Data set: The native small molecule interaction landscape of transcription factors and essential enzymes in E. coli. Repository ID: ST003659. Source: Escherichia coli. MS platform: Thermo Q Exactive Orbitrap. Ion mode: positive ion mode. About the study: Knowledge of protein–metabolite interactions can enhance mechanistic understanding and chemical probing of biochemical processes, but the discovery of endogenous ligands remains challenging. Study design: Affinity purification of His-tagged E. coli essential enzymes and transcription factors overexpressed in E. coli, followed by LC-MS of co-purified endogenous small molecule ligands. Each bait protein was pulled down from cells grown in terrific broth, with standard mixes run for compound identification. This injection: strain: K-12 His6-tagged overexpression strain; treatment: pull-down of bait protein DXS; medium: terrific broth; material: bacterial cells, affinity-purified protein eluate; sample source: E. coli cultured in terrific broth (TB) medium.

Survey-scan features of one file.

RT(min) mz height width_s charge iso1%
7.27 406.259 1.9e5 5 - -
7.27 475.614 1.8e5 5 - -
7.29 574.264 3.5e5 6 - -
7.29 366.149 2.6e5 18 - -
7.29 710.459 1.7e5 7 - -
7.29 192.174 1.6e5 20 - -
7.33 488.299 3.1e6 6 1 32
7.33 409.161 1.3e6 5 - -
7.33 526.276 1.2e6 5 - -
7.33 362.133 8.7e4 7 - -
7.35 525.428 1.2e6 4 1 33
7.35 754.484 2.5e5 6 - -
7.37 798.510 1.3e5 7 - -
7.39 515.423 1.7e7 8 1 34
7.39 118.095 1.8e5 12 - -
7.39 118.149 1.3e5 13 - -
7.39 164.143 1.1e5 12 - -
7.41 531.418 4.2e6 8 1 33
7.41 547.413 2.1e6 8 1 38
7.41 483.418 4.5e5 5 - -
7.41 569.394 3.6e5 7 1 24
7.41 265.362 1.3e5 31 - -
7.41 117.986 1.2e5 48 - -
7.41 293.243 1.1e5 10 - -
7.43 513.429 9.7e5 5 - -
7.43 381.127 1.1e5 12 - -
7.43 258.216 9.9e4 13 - -
7.43 886.562 9.2e4 6 - -
7.43 118.081 9.0e4 12 - -
7.47 319.167 3.0e5 70 - -
7.52 477.379 1.1e6 5 - -
7.52 209.201 5.4e5 9 1 17
7.52 557.453 5.2e5 5 - -
7.52 541.438 2.2e5 8 - -
7.52 564.430 2.0e5 7 - -
7.52 466.295 1.9e5 5 - -
7.54 488.313 1.4e6 4 - -
7.54 532.438 1.1e6 8 1 18
7.54 583.410 7.2e5 8 1 40
7.54 118.087 5.1e5 5 - -
7.54 450.300 2.9e5 7 - -
7.56 529.439 7.7e7 8 1 34
7.56 545.433 2.2e7 8 1 34
7.56 561.428 1.3e7 8 1 36
7.56 497.433 3.8e6 5 1 26
7.56 513.428 1.0e6 5 1 29
7.56 488.441 4.5e5 6 - -
7.56 548.433 2.7e5 6 - -
7.58 118.157 7.6e5 19 - -
7.58 371.326 5.9e5 6 - -
7.58 118.090 3.5e5 15 - -
7.60 516.331 7.7e6 5 1 37
7.60 532.325 1.8e6 5 1 32
7.60 554.307 8.2e5 5 - -
7.60 437.192 6.7e5 5 - -
7.60 488.298 5.2e5 5 - -
7.60 877.775 1.2e5 136 - -
7.64 689.532 1.1e6 5 1 40
7.64 733.558 8.7e5 5 - -
7.64 381.127 8.6e4 10 - -
7.66 203.242 1.1e5 12 - -
7.68 543.454 1.6e7 8 1 35
7.68 559.449 4.7e6 8 1 35
7.68 575.444 3.8e6 8 1 36
7.68 821.610 3.5e5 5 - -
7.68 597.425 2.7e5 8 - -
7.68 546.455 1.9e5 7 - -
7.68 118.259 1.2e5 46 - -
7.68 390.285 1.1e5 7 - -
7.72 511.449 4.1e5 5 - -
7.74 279.263 3.8e5 50 - -
7.74 255.219 1.2e5 15 - -
7.74 369.202 9.2e4 10 - -
7.76 541.459 4.4e6 5 1 31
7.76 557.454 1.2e6 5 - -
7.76 573.449 8.9e5 5 - -
7.76 121.130 1.1e5 10 - -
7.78 242.283 1.2e7 11 1 17
7.78 257.219 4.2e6 44 1 14
7.78 238.245 4.0e5 12 - -
7.80 621.464 2.1e5 7 - -
7.82 677.537 1.3e6 5 - -
7.82 693.531 7.4e5 4 1 50
7.82 709.526 6.2e5 6 1 53
7.82 557.472 2.6e5 7 - -
7.84 585.486 2.7e6 4 - -
7.84 601.480 7.5e5 4 - -
7.84 617.475 6.9e5 5 - -
7.84 220.245 1.7e5 70 - -
7.84 121.130 1.1e5 12 - -
7.86 235.139 4.0e5 11 - -
7.86 292.274 2.1e5 23 - -
7.86 294.178 1.2e5 24 - -
7.88 525.465 1.2e6 4 - -
7.88 118.088 9.2e5 23 - -
7.88 118.156 8.5e5 8 - -
7.88 155.154 1.9e5 25 - -
7.88 123.091 1.4e5 10 - -
7.90 629.512 1.2e6 5 - -
7.92 269.185 9.8e4 19 - -
7.92 241.230 9.5e4 7 - -
7.94 673.538 7.8e5 5 - -
7.96 717.564 4.1e5 5 - -
7.96 518.310 8.7e4 14 - -
7.98 118.156 6.0e5 6 - -
8.02 164.143 1.2e5 13 - -
8.10 516.473 4.2e5 4 - -
8.10 232.086 2.4e5 31 - -
8.12 118.157 1.0e6 17 - -
8.12 118.087 6.3e5 11 - -
8.12 642.399 3.5e5 6 - -
8.12 238.246 3.2e5 26 - -
8.12 178.158 2.4e5 68 - -
8.12 118.097 2.1e5 12 - -
8.12 118.225 1.5e5 52 - -
8.14 390.285 1.1e5 13 - -
8.18 118.259 1.7e5 23 - -
8.24 656.529 4.2e5 5 - -
8.24 142.158 2.8e5 19 - -
8.24 182.190 1.2e5 7 - -
8.26 242.284 4.6e7 13 1 16
8.26 612.503 4.3e5 5 - -
8.26 628.498 2.9e5 5 - -
8.26 155.154 1.5e5 14 - -
8.28 568.477 3.8e5 5 - -
8.30 500.370 5.2e5 5 - -
8.32 704.529 6.4e5 6 - -
8.32 748.555 5.4e5 6 - -
8.32 792.581 4.3e5 5 1 57
8.32 676.497 3.4e5 6 - -
8.32 720.524 2.9e5 6 - -
8.32 487.405 2.3e5 39 - -
8.32 808.575 2.0e5 5 - -
8.32 518.406 1.6e5 26 - -
8.34 616.477 2.2e5 5 1 42
8.34 861.667 2.1e5 8 - -
8.34 532.421 1.9e5 22 - -
8.36 660.503 4.9e5 7 - -
8.36 298.346 4.2e5 11 - -
8.36 487.392 3.1e5 15 - -
8.38 1325.862 2.8e5 5 - -
8.40 1000.682 3.7e6 6 1 51
8.40 1044.708 3.1e6 6 1 57
8.40 956.656 3.1e6 6 1 53
8.40 1088.735 2.9e6 6 1 52
8.40 1132.761 2.2e6 6 1 61
8.40 1016.677 1.9e6 7 1 61
8.40 1176.787 1.8e6 5 - -
8.40 1104.729 1.7e6 6 1 67
8.40 1148.755 1.5e6 6 1 70
8.40 868.604 1.4e6 6 1 57
8.40 1220.814 1.3e6 5 - -
8.40 1192.781 9.8e5 6 1 82
8.40 1264.839 8.7e5 5 - -
8.40 1236.808 7.3e5 5 1 75
8.40 1280.834 6.2e5 5 1 64
8.40 1309.892 6.2e5 6 1 77
8.40 824.579 6.1e5 5 - -
8.40 1308.865 4.9e5 5 - -
8.40 1353.918 4.1e5 6 - -
8.40 1397.944 2.9e5 5 - -
8.42 912.630 2.3e6 6 1 46
8.42 1060.703 1.8e6 7 1 53
8.42 972.650 1.5e6 6 1 68
8.42 928.624 9.8e5 6 1 69
8.42 1177.809 9.4e5 7 1 71
8.42 1265.866 7.3e5 6 1 79
8.42 884.598 6.0e5 6 1 43
8.42 1222.847 5.6e5 6 - -
8.44 1133.791 8.1e5 6 1 76
8.44 677.536 1.7e5 6 - -
8.46 850.623 2.1e6 6 1 51
8.46 894.649 1.2e6 5 - -
8.46 910.644 5.9e5 5 - -
8.46 938.675 5.0e5 5 1 51
8.46 970.671 3.5e5 5 - -
8.48 806.597 3.0e6 6 1 47
8.48 822.592 2.1e6 6 1 42
8.48 866.618 1.4e6 5 1 49
8.48 1030.695 3.9e5 7 - -
8.48 1074.717 2.9e5 6 - -
8.50 762.570 4.3e6 6 1 49
8.50 778.565 2.5e6 6 1 39
8.51 683.433 2.8e5 5 - -
8.53 718.545 5.4e6 7 1 39
8.53 734.539 2.8e6 7 1 53
8.53 333.204 4.4e5 16 - -
8.53 639.406 3.4e5 6 - -
8.55 674.519 6.9e6 6 1 39
8.55 630.492 5.6e6 6 1 34
8.55 646.487 3.7e6 6 1 34
8.55 690.513 3.4e6 6 1 50
8.55 660.503 6.2e5 5 - -
8.55 616.477 5.6e5 5 - -
8.55 105.138 1.6e5 14 - -
8.57 602.461 1.8e6 6 1 34
8.57 586.466 1.6e6 6 1 28
8.57 118.155 1.1e6 13 - -
8.57 223.254 9.3e5 28 - -
8.57 835.651 7.8e5 7 1 57
8.57 558.435 7.1e5 6 - -
8.57 861.666 4.9e5 56 - -
8.59 301.214 1.2e6 22 - -
8.61 317.209 9.0e5 29 - -
8.61 819.656 7.5e5 26 1 48
8.61 567.328 4.3e5 6 - -
8.61 546.436 3.0e5 12 - -
8.61 809.635 2.5e5 13 - -
8.63 118.157 1.9e6 10 - -
8.63 952.766 6.8e5 15 1 58
8.63 118.086 6.7e5 7 - -
8.63 118.149 4.2e5 7 - -
8.63 117.986 2.9e5 17 - -
8.63 926.751 2.4e5 7 - -
8.63 1377.094 2.3e5 10 - -
8.63 766.578 1.8e5 23 - -
8.65 285.289 3.0e6 9 1 18
8.65 978.781 5.2e5 19 - -
8.65 450.320 3.3e5 13 - -
8.67 307.258 2.7e5 15 - -
8.69 118.157 1.4e6 9 - -
8.69 748.554 4.4e5 6 - -
8.69 732.560 3.7e5 6 - -
8.69 845.671 3.6e5 31 - -
8.71 688.533 4.2e5 9 - -
8.71 172.132 2.8e5 19 - -
8.73 118.089 2.0e6 23 - -
8.75 235.142 1.3e6 24 - -
8.75 283.173 4.6e5 43 - -
8.77 235.330 9.7e5 7 - -
8.77 269.185 3.9e5 57 - -
8.77 793.641 2.8e5 31 - -
8.77 118.225 2.6e5 28 - -
8.77 164.143 2.5e5 15 - -
8.77 502.413 2.1e5 6 - -
8.79 285.172 4.3e5 34 - -
8.79 421.272 3.2e5 45 - -
8.82 820.659 2.9e5 19 - -
8.86 738.423 4.1e6 5 - -
8.86 501.406 6.0e5 14 - -
8.88 118.157 1.9e6 27 - -
8.90 118.092 3.5e5 26 - -
8.90 240.222 3.4e5 26 - -
8.90 809.635 2.9e5 10 - -
8.92 781.570 3.2e5 41 - -
8.94 155.154 3.1e5 8 - -
8.96 235.334 1.5e6 38 - -
8.96 118.150 4.7e5 22 - -
8.98 156.078 2.5e6 6 - -
8.98 118.087 1.6e6 9 - -
8.98 140.104 1.6e6 12 - -
8.98 166.086 4.0e5 34 - -
9.00 117.986 3.6e5 31 - -
9.02 118.156 1.8e6 14 - -
9.04 118.088 1.7e6 9 - -
9.06 544.457 2.8e5 12 - -
9.09 238.245 9.7e5 65 - -
9.09 164.143 3.5e5 5 - -
9.09 161.136 3.3e5 23 - -
9.09 978.781 1.9e5 9 - -
9.11 249.253 3.2e5 17 - -
9.13 258.217 3.2e5 22 - -
9.13 487.392 2.6e5 23 - -
9.17 405.277 2.8e5 28 - -
9.25 118.093 3.6e5 28 - -
9.25 155.154 2.8e5 25 - -
9.27 297.216 8.7e5 64 - -
9.27 752.544 2.8e5 8 - -
9.27 118.020 2.5e5 36 - -
9.27 836.654 2.4e5 13 - -
9.31 118.089 1.9e6 13 - -
9.35 516.315 4.5e5 28 - -
9.35 518.406 2.7e5 20 - -
9.35 502.413 2.2e5 7 - -
9.35 845.671 2.0e5 13 - -
9.36 561.428 2.1e6 68 1 39
9.36 547.413 2.0e6 66 - -
9.36 575.444 1.4e6 42 - -
9.36 172.132 2.7e5 8 - -
9.36 121.130 2.1e5 7 - -
9.38 503.386 6.5e5 7 - -
9.40 118.157 1.7e6 12 - -
9.40 534.400 5.5e5 20 - -
9.44 235.336 8.7e5 20 - -
9.50 764.571 1.9e5 10 - -
9.52 156.078 4.5e6 5 - -
9.52 140.104 4.5e6 5 - -
9.52 150.127 1.6e6 5 - -
9.52 257.219 1.4e6 6 - -
9.52 548.416 7.7e5 43 - -
9.52 164.143 3.3e5 12 - -
9.52 487.405 3.0e5 18 - -
9.56 118.164 2.7e5 12 - -
9.56 518.311 2.4e5 12 - -
9.56 144.138 2.1e5 9 - -
9.58 421.272 2.7e5 6 - -
9.61 118.259 2.6e5 9 - -
9.63 836.653 1.6e5 10 - -
9.67 313.320 1.0e6 13 1 28
9.69 532.421 3.5e5 46 - -
9.69 118.077 1.9e5 10 - -
9.71 1294.904 1.6e6 12 1 99
9.71 1278.909 1.3e6 12 1 92
9.71 118.151 3.1e5 15 - -
9.73 118.092 3.4e5 10 - -
9.73 249.253 1.9e5 7 - -
9.88 121.130 2.5e5 13 - -
9.90 307.258 2.8e5 16 - -
9.92 816.523 3.9e5 8 - -
